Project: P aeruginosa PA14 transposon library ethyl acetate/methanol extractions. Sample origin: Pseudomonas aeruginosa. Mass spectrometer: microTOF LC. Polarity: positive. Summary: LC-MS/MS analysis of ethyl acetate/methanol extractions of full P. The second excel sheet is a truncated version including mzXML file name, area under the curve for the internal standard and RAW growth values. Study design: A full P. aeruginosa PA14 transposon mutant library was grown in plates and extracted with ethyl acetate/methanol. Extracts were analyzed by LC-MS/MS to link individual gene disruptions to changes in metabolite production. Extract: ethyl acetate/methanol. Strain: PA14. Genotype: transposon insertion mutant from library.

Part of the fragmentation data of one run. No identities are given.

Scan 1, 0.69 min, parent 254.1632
MZ           Intensity
254.1625     16
196.1183     10
195.1128     100
168.1293     5
167.1176     29
126.0743     4
125.0714     17
122.0951     5
98.0579      7
70.0670      5

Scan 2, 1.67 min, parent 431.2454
MZ           Intensity
377.0452     6
332.1344     10
329.1858     7
318.1701     4
304.1905     8
274.1651     6
256.0880     8
244.1287     6
234.1001     5
231.0963     9
223.1428     6
221.1004     8
219.1145     6
218.1281     9
217.1180     100
215.1322     8
212.1416     8
203.1047     6
201.1383     10
199.1004     16
193.1201     9
188.1243     7
187.1437     10
186.1045     9
185.0958     8
183.1110     6
172.1200     8
157.0927     9
155.1105     7
147.0646     8
134.0994     15
116.0684     8
101.0678     8
86.0965      6
72.0811      18
70.0661      6

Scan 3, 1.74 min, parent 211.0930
MZ           Intensity
206.0497     12
198.0587     13
197.0592     11
196.0657     80
184.0858     20
183.0934     53
182.0812     16
179.0542     14
174.9921     10
174.1078     12
169.0674     26
168.0691     100
156.0764     6
150.0167     14
149.0347     11
132.0628     13
127.0929     15
124.9748     11
111.0762     9
110.0748     16
106.9634     14
97.0776      10
95.0597      13
83.0603      15

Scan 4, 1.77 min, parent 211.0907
MZ           Intensity
197.0639     24
196.1492     4
196.0594     35
194.0910     6
193.0668     6
189.2071     7
185.0827     4
184.1041     7
183.0895     32
182.0859     8
181.0810     4
169.0739     11
168.0668     100
164.0713     8
156.0766     10
155.0862     4
154.0748     7
144.0653     6
142.0602     4
140.0843     6
138.1297     4
129.0474     6
120.0644     8
110.0730     17
98.0555      7
93.0393      10
84.0798      7
83.0543      4
81.0452      7

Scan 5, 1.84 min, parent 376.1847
MZ           Intensity
358.1859     14
356.1900     12
312.1899     72
303.1577     9
294.1783     25
292.1938     9
277.0117     12
267.1419     9
266.1773     15
240.1464     18
239.1397     95
230.1620     11
229.1522     100
228.1409     11
217.0804     12
212.0954     9
211.1380     9
202.7961     11
200.0903     10
199.0709     21
192.1471     9
188.0693     12
182.0817     13
181.0902     25
172.0616     10
170.0525     9
164.0998     15
155.0721     9
154.0684     11
153.1003     51
147.1111     12
137.0458     11
136.0850     9
125.0697     18
114.0924     12
71.0674      14

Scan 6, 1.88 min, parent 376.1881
MZ           Intensity
368.1257     6
352.1835     7
351.0480     7
347.0705     6
341.1416     7
313.1916     25
312.1874     100
294.1801     19
266.1620     10
265.1017     5
249.1438     7
246.1496     6
239.1409     95
233.1261     10
231.1643     6
229.1553     79
228.0639     6
224.7837     6
224.0485     6
213.1196     11
211.1404     10
200.0732     7
182.0961     10
181.0965     25
156.0803     7
154.1038     12
153.1018     31
152.0848     6
136.0789     6
135.0830     7
125.0722     22
110.0775     8
108.0804     7
97.0838      6
87.0930      6
70.0616      19

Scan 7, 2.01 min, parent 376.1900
MZ           Intensity
341.1485     11
313.1930     9
312.1935     100
302.1256     6
294.1825     8
286.1665     6
285.1927     6
282.1801     6
279.1432     6
267.1345     11
243.1281     7
239.1335     9
235.1138     7
234.1243     13
233.1228     20
230.1569     11
229.1543     68
226.0559     7
220.1451     6
215.0664     7
209.1255     6
195.1224     7
183.0781     11
181.0948     19
165.1588     6
163.0847     6
155.0818     38
153.0994     14
137.0859     6
136.0753     12
125.0706     26
124.0711     6
118.0681     6
116.0682     16
109.0763     7
70.0629      7

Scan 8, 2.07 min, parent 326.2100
MZ           Intensity
229.1545     8
215.1400     7
214.1266     11
213.1236     100
183.1481     9
116.0694     15
98.0603      5
86.0965      7
70.0641      10

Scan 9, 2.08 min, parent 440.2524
MZ           Intensity
340.0992     6
327.1700     25
326.1903     9
325.1854     11
318.1657     6
316.1905     6
310.1481     7
309.1497     7
308.1588     14
286.1594     12
259.0842     6
254.1738     6
236.0937     8
230.1108     45
229.1532     18
227.1181     11
225.1180     5
214.0905     11
213.0969     31
212.1024     100
211.1475     49
199.1093     6
197.1266     6
197.0639     7
196.0615     29
195.0818     20
184.1088     12
183.1486     20
181.1019     5
171.0738     15
169.1392     11
167.0791     16
136.0848     6
134.0624     6
87.0572      10
86.0929      14

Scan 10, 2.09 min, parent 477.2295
MZ           Intensity
378.1291     8
363.2252     6
333.1061     7
331.2009     6
327.1303     6
288.0677     6
283.1500     10
270.1481     6
264.1473     9
263.1124     6
250.1656     7
249.0822     6
245.0859     11
237.1205     11
230.1570     10
229.1510     100
215.1321     7
214.0548     16
213.0709     6
204.1116     7
201.1192     8
197.1324     6
187.0698     7
185.1008     10
183.1109     8
181.0928     6
171.1179     6
168.0649     9
157.0953     14
152.0664     8
151.0602     10
150.0519     17
148.0556     6
113.0665     13
102.0441     7
96.0377      7

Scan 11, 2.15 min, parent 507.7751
MZ           Intensity
491.2367     29
477.2772     8
476.2606     9
474.2067     13
473.2202     10
448.2663     9
446.2073     15
365.1990     9
363.1779     21
346.1491     19
345.1667     29
342.1898     8
337.1902     8
328.1821     12
327.1567     7
318.1588     14
315.1711     16
314.1710     54
302.1609     8
300.1473     11
295.1493     8
294.1099     7
266.1283     38
249.0933     9
237.1177     10
235.1178     12
218.1234     10
217.1178     100
209.0981     10
191.0812     23
183.1463     8
173.0913     10
156.0721     7
155.0890     11
110.0684     20
70.0644      14

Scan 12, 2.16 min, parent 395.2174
MZ           Intensity
392.1950     10
363.1738     21
349.1939     10
348.1989     11
339.1946     11
334.1959     12
327.1582     9
321.1933     13
314.1781     12
306.1946     10
282.1055     12
273.1316     9
267.1232     11
266.1260     100
252.1200     10
249.0998     41
245.1207     23
240.0868     9
231.0842     11
217.1180     37
215.1040     10
212.1322     10
210.1317     11
204.1414     19
195.1448     12
187.1087     9
183.1508     16
183.0678     12
181.0928     12
156.0909     12
155.0943     27
147.1128     12
141.0971     11
114.0922     9
110.0715     37
70.0632      23

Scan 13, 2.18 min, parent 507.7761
MZ           Intensity
491.2361     12
476.2625     7
475.2157     7
474.2117     16
473.2236     15
446.2180     12
363.1763     22
346.1520     14
345.1714     17
337.1931     8
328.1740     11
327.1545     9
318.1554     7
315.1756     12
314.1727     55
300.1442     6
266.1239     30
264.1230     6
263.1360     6
249.0997     8
246.1182     7
237.1161     19
235.1195     11
223.1184     11
218.1201     5
217.1183     100
209.0911     9
208.1068     9
197.1268     5
191.0800     20
183.1475     8
181.0965     8
155.0910     8
110.0725     25
101.0703     7
70.0634      6

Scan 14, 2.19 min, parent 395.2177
MZ           Intensity
380.1460     10
364.1890     11
351.1856     10
345.1652     11
339.2058     13
334.1860     12
322.1854     23
314.1689     18
276.1671     11
267.1216     15
266.1250     100
249.0941     67
244.1336     12
237.1235     19
231.0910     17
229.1722     11
227.1122     11
217.1155     65
211.1437     17
199.1096     14
196.1347     10
187.1002     12
176.0813     13
171.1098     12
167.1145     10
156.1107     12
155.0934     89
130.0560     10
129.1055     13
126.0888     13
120.0785     11
111.0723     11
110.0722     63
93.0445      11
84.0390      12
70.0661      14

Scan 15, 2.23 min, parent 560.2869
MZ           Intensity
496.2101     9
447.2466     9
411.1645     9
409.2410     9
395.0659     10
351.2148     10
330.1954     23
316.1754     12
298.1618     16
280.1317     11
258.1351     9
251.1344     15
246.1168     14
245.1123     100
243.1265     11
233.1118     9
232.1051     13
231.0988     32
229.1486     13
227.1021     8
218.1153     27
217.1215     95
215.1386     12
213.0803     8
212.0674     11
203.1047     35
183.1110     17
169.0968     24
159.0837     8
148.0711     11
116.0684     15
114.0378     11
112.0387     8
110.0706     9
82.0236      8
70.0631      9

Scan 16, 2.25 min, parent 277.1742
MZ           Intensity
265.2153     10
245.1373     17
244.1263     55
229.1566     8
228.1009     10
227.1009     52
226.0753     9
211.1443     93
201.1110     8
197.1265     14
196.1433     8
194.1360     11
184.1560     14
183.1488     100
181.1286     7
173.0661     8
170.1343     13
169.1371     62
168.1527     8
165.1496     10
156.0641     8
151.1193     14
147.0744     26
142.1134     8
136.0785     7
131.0682     7
130.0540     14
122.0842     9
117.0592     7
115.0884     8
110.0639     7
109.0764     7
98.0572      34
86.0939      22
84.0449      55
70.0634      54

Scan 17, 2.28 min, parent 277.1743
MZ           Intensity
249.0480     9
245.1304     14
244.1301     34
231.0866     9
228.0959     12
227.1051     45
212.1482     18
211.1450     100
209.1444     9
197.1273     32
194.1224     7
185.0829     7
184.1475     7
183.1504     89
179.1223     11
175.0678     7
169.1343     33
167.1656     9
152.0768     8
151.1194     18
149.0812     7
147.0747     35
145.0387     10
138.1224     7
137.0735     13
131.0537     10
130.0502     40
123.0723     8
122.0773     7
115.0953     7
98.0596      9
86.0938      33
84.0827      10
84.0438      45
72.0792      15
70.0645      37

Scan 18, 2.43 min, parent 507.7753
MZ           Intensity
476.2512     26
474.2102     22
473.2326     11
364.1708     15
363.1804     57
346.1522     25
345.1645     42
339.1971     16
337.1917     18
328.1656     30
314.1737     100
302.1520     13
300.1375     15
272.1285     11
267.1107     12
266.1227     33
249.0991     12
246.1257     26
245.1130     15
240.1294     12
237.1179     21
235.1202     21
217.1180     62
213.1273     22
212.1507     11
211.1463     13
209.0941     25
208.1144     29
207.1261     13
199.1420     17
196.1076     13
191.0831     30
181.0983     38
155.0938     15
110.0737     12
70.0614      13

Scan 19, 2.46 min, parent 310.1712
MZ           Intensity
300.1732     12
245.1362     8
244.1664     100
226.1532     10
217.1319     35
209.1324     5
198.1213     5
183.1541     4
148.1134     8
147.1137     35
135.0903     4
130.0874     13
126.0860     4
124.0784     5
120.0828     17
115.0953     4
104.0531     9
102.0957     4
84.0791      12
70.0640      22

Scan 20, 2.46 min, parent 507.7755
MZ           Intensity
491.2409     13
475.2065     15
474.2060     40
467.2128     12
392.1595     23
364.1710     14
363.1790     53
356.6831     12
346.1559     31
345.1638     22
342.1832     15
337.1760     14
328.6793     25
328.1655     12
327.1593     12
320.1871     13
314.1703     69
300.1325     12
266.1274     41
263.1380     15
249.0922     13
246.1230     19
237.1180     17
235.1171     19
217.1189     100
209.0932     18
208.1017     23
207.1145     14
195.1155     17
191.0775     41
181.0978     34
180.1106     15
159.0882     15
155.0946     14
110.0725     48
86.0965      13

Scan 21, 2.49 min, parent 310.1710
MZ           Intensity
300.1689     10
246.1675     4
245.1638     18
244.1681     100
227.1376     9
226.1562     18
218.1308     5
217.1331     29
215.1136     4
209.1243     7
201.1097     6
181.1026     11
147.1116     52
130.0849     13
129.0992     8
120.0805     37
116.0753     7
84.0797      15
71.0674      8
70.0640      28

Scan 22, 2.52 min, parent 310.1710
MZ           Intensity
300.1696     12
282.1531     8
245.1530     5
244.1666     100
227.1384     9
226.1520     34
218.1322     5
217.1344     46
209.1316     8
181.1022     7
169.0645     6
156.1198     5
148.1132     8
147.1115     61
130.0832     30
129.0999     14
120.0796     62
116.0682     7
105.0539     7
104.0528     24
84.0795      35
71.0672      6
70.0632      32

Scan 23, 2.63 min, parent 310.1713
MZ           Intensity
300.1709     20
272.1742     7
254.7944     9
245.1656     28
244.1662     100
239.1103     9
228.1313     8
227.1400     12
226.1573     32
224.1152     8
223.9530     7
218.1359     24
217.1342     51
209.1402     8
206.1136     7
201.1342     9
199.1186     7
196.1079     7
178.0236     8
172.0533     8
153.1005     18
152.0769     9
147.1118     57
137.0648     7
135.0459     11
130.0888     18
129.0983     7
125.0745     7
120.0824     21
115.0831     8
105.0489     8
104.0510     32
84.0794      18
71.0713      9
70.0631      46
61.0107      9

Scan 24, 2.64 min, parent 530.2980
MZ           Intensity
488.7420     5
414.0132     4
383.2262     10
286.1766     11
245.1220     7
230.1561     22
229.1548     100
217.1342     6
199.1127     4
184.1390     4
155.0796     38
127.0854     12
120.0792     8

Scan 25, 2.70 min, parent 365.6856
MZ           Intensity
340.1340     5
285.1323     5
264.1207     5
257.0984     5
245.1222     11
244.1657     47
229.0848     6
226.1597     17
222.1343     4
218.1245     11
217.1349     16
205.0621     5
199.1540     6
195.0772     6
174.0568     6
169.0727     4
168.0796     8
167.0807     100
147.1101     24
146.0612     6
137.0604     6
130.0830     15
129.0980     7
120.0827     11
110.0705     6
104.0464     5
94.0677      9
84.0914      8
71.0726      5
70.0660      7

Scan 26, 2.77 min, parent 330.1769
MZ           Intensity
316.1645     31
299.1602     12
298.1555     72
288.1605     14
271.1648     11
270.1624     54
246.1355     16
245.1303     44
229.1241     13
228.1121     14
227.1018     30
218.1265     20
217.1333     63
200.1003     14
199.1170     20
197.1256     8
192.0235     15
186.0382     11
183.1137     27
172.1202     9
170.1025     8
169.0960     100
155.1262     8
153.0938     8
152.0919     16
141.0985     60
140.0663     8
137.0683     10
132.0800     9
123.1112     8
120.0791     68
118.0850     15
102.0535     11
98.0597      16
84.0433      22
70.0640      44

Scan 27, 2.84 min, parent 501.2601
MZ           Intensity
484.3131     7
476.2604     10
408.1830     7
400.2138     6
399.2022     11
390.1959     6
378.6685     8
338.2213     11
337.2167     41
321.1404     6
301.1897     11
269.1609     6
261.1244     27
255.1404     13
252.1407     12
245.1203     17
233.1296     7
230.1140     66
229.0982     100
217.1301     24
213.0882     27
208.0673     7
188.1002     12
184.0726     59
183.1590     16
183.0952     16
162.0854     6
156.0826     7
155.0818     26
146.0538     7
130.0647     12
119.0956     6
116.0696     7
86.0965      12
84.0741      7
70.0661      10

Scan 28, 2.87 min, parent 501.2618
MZ           Intensity
484.2866     7
415.1949     5
408.1962     6
399.1990     9
390.1802     9
365.2213     7
362.1849     5
338.2264     6
337.2214     36
329.1841     7
318.1519     7
303.1529     5
302.1865     5
301.1931     11
269.1659     11
261.1244     22
252.1321     35
246.1273     7
245.1274     12
240.1719     12
233.1262     19
231.1163     9
230.1145     100
217.1349     17
213.0875     44
211.1420     6
204.1388     7
200.0998     5
183.1481     33
156.0833     7
155.0809     38
136.0744     17
133.0597     7
127.0893     6
120.0815     11
70.0635      9

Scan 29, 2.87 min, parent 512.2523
MZ           Intensity
502.2592     20
486.2643     12
472.7397     15
428.2040     14
421.1896     13
402.2050     14
382.6974     14
363.1765     12
362.7393     14
360.1934     14
359.2049     81
355.1556     15
309.1665     16
293.1201     12
261.1309     27
255.1706     12
254.1128     13
252.1010     16
246.1191     16
233.1268     25
231.1126     16
229.1520     14
217.1322     100
188.1302     12
170.1271     18
167.0896     13
158.0772     12
155.0845     18
150.0789     12
147.0437     22
137.0728     13
136.0759     78
133.0679     11
119.0468     22
109.0698     12
70.0643      41

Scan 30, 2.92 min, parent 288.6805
MZ           Intensity
251.1497     15
238.0078     8
234.1327     8
228.1025     6
223.1566     56
214.0867     8
206.1229     17
205.0536     7
193.1292     10
189.0935     5
183.1481     5
179.1364     16
178.1324     53
171.0432     6
167.0652     7
159.0648     7
149.1047     7
123.0583     6
122.0704     9
116.0685     14
111.0740     10
110.0712     100
104.0565     9
103.0965     6
95.0648      10
93.0446      13
84.0625      11
83.0603      11
70.0662      18

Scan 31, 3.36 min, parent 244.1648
MZ           Intensity
244.1668     100
242.1552     6
211.0936     10
207.0476     12
197.0906     8
184.0739     7
179.0538     8
176.0702     10
175.0876     11
172.0733     23
168.0714     10
166.0612     12
162.0608     10
160.0789     14
159.0662     56
158.0645     10
154.0718     7
144.0423     9
132.0405     10
131.0754     6
118.0613     8
91.0569      9
84.0739      9

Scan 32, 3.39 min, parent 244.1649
MZ           Intensity
244.1682     100
242.1514     10
210.0903     7
196.0718     11
187.0824     7
186.0944     14
185.0826     7
184.0781     6
179.0708     8
175.0707     9
174.0485     7
173.0828     20
172.0744     39
170.0937     7
166.0858     9
162.0493     11
160.0666     11
159.0672     41
158.0611     8
146.0689     10
130.0776     6

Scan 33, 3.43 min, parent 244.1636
MZ           Intensity
225.1179     16
224.1148     24
211.1029     15
210.0925     37
186.0586     18
185.0740     19
184.0746     40
176.0641     15
175.0636     32
174.0486     13
173.0790     23
172.0716     63
168.0467     26
160.0709     18
159.0688     100
158.0451     19
154.0718     13
145.0539     12

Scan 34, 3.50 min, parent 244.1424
MZ           Intensity
242.1455     12
228.0652     6
227.1500     6
220.9297     7
216.1026     20
212.1107     16
210.0948     7
201.1110     6
200.0803     9
199.0913     9
198.0886     14
197.0818     17
196.0739     5
188.0690     7
187.0826     9
186.0420     8
185.0803     9
184.0760     19
183.0764     6
178.0489     5
176.0769     10
175.0645     12
174.0775     21
173.0814     8
172.0745     78
163.0605     5
162.0571     7
160.0712     16
159.0677     100
158.0573     37
156.0641     5
146.0305     6
144.0378     7
139.1279     8
116.0477     8
70.0607      5

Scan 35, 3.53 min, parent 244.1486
MZ           Intensity
242.1543     11
227.1211     6
212.1092     4
202.0883     6
200.0998     7
199.0912     10
198.0942     5
188.0777     6
186.0464     5
185.0806     7
184.0774     18
183.0662     6
175.0660     19
173.0912     5
172.0755     35
168.0880     5
162.0545     16
160.0701     10
159.0669     100
158.0578     6
156.0818     6
146.0613     4
131.0755     5
130.0673     5
95.0843      5

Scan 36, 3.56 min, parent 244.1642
MZ           Intensity
242.1555     10
212.1136     6
199.0849     5
186.0945     7
185.0855     9
184.0743     18
183.0677     11
177.0381     5
174.0762     4
173.0852     5
172.0732     19
167.0720     5
162.0527     6
160.0689     14
159.0673     100
158.0583     14
146.0580     5
144.0486     5
135.0383     5
130.0656     5
99.0086      5
84.0798      5

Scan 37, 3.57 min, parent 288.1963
MZ           Intensity
288.1977     100
286.1844     49
270.1836     55
268.1650     10
254.1534     9
226.1059     12
211.0936     11
204.0412     7
199.0964     10
198.0942     11
191.0527     9
189.0843     7
188.0671     14
187.0825     9
186.0918     32
185.0826     10
184.0738     27
176.0806     15
175.0599     21
174.0601     8
173.0864     9
172.0746     22
162.0608     13
160.0719     17
159.0636     15
158.0611     8
157.0610     13
156.0800     10
150.9625     8
147.0644     20
146.0228     9
145.0539     7
143.0648     10
132.0478     9
130.0631     14
71.0619      12

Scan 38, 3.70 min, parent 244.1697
MZ           Intensity
244.1690     100
242.1512     16
210.0670     3
202.1065     4
198.0853     7
186.0746     3
185.0793     8
184.0772     21
174.0602     5
173.0776     4
172.0738     27
168.0784     3
162.0561     6
160.0724     7
159.0674     67
146.0536     4
130.0654     6
118.0682     3

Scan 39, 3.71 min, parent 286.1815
MZ           Intensity
286.1816     100
271.1862     27
270.1780     37
268.1716     9
258.1422     8
255.1808     6
245.1302     16
244.1730     10
242.1256     9
228.1075     12
226.1013     10
220.1629     8
219.1709     8
214.0862     6
201.0748     7
200.0755     5
198.0923     33
197.0783     9
191.0351     8
188.0733     8
186.0900     26
185.0774     14
184.0755     29
175.0618     20
172.0699     7
162.0578     31
160.0651     8
159.0667     48
158.0652     23
156.0821     8
147.0645     7
146.0536     11
144.0423     11
115.0610     8
101.0229     8
92.0510      10

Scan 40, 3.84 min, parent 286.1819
MZ           Intensity
286.1854     95
284.1936     6
271.1887     21
270.1858     85
268.1683     11
255.1497     4
254.1834     5
240.1341     9
229.1231     4
225.1557     4
212.1024     9
211.1025     6
204.0590     6
198.0879     29
196.0804     7
188.0673     10
186.0905     21
184.0753     44
183.0648     7
180.0870     5
178.0654     4
175.0591     27
173.0796     8
172.0760     25
171.1008     4
170.0934     11
162.0605     5
160.0705     8
159.0686     100
158.0554     16
156.0797     10
147.0657     6
146.0533     5
144.0420     4
130.0649     10
120.0501     5
